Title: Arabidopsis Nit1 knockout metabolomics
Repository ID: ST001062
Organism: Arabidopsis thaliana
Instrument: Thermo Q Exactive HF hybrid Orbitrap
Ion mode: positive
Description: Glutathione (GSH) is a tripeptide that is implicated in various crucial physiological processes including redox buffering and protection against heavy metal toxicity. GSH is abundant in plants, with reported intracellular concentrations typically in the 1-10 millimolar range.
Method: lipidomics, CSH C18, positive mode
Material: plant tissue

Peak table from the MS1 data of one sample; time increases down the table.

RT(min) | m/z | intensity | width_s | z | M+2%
12.70 | 158.9643 | 1.2e6 | 3 | - | -
12.70 | 488.8733 | 8.2e5 | 2 | - | -
12.70 | 556.8609 | 7.3e5 | 2 | - | -
12.70 | 429.2409 | 6.4e5 | 2 | - | -
12.70 | 624.8485 | 6.1e5 | 2 | - | -
12.70 | 178.0953 | 5.6e5 | 3 | - | -
12.70 | 692.8362 | 5.5e5 | 2 | - | -
12.71 | 362.9270 | 2.5e6 | 2 | - | -
12.71 | 498.9021 | 1.4e6 | 3 | - | -
12.71 | 702.8646 | 6.7e5 | 1 | - | -
12.72 | 300.1451 | 3.0e6 | 5 | - | -
12.72 | 242.1211 | 2.3e6 | 3 | 1 | -
12.72 | 187.0579 | 1.8e6 | 3 | 1 | 9
12.72 | 258.0981 | 1.5e6 | 5 | 1 | 8
12.72 | 200.0741 | 1.1e6 | 5 | - | -
12.72 | 198.9569 | 1.4e6 | 2 | - | -
12.72 | 284.9939 | 1.1e6 | 2 | - | -
12.72 | 146.1655 | 7.4e5 | 2 | - | -
12.72 | 252.0460 | 6.7e5 | 10 | - | -
12.74 | 264.9288 | 7.7e5 | 3 | - | -
12.74 | 258.1503 | 6.0e5 | 7 | - | -
12.75 | 226.9518 | 4.3e6 | 5 | 1 | -
12.75 | 362.9270 | 1.1e6 | 4 | - | -
12.75 | 430.9145 | 9.7e5 | 4 | - | -
12.76 | 294.9395 | 6.1e5 | 6 | - | -
12.80 | 164.9208 | 8.7e5 | 12 | - | -
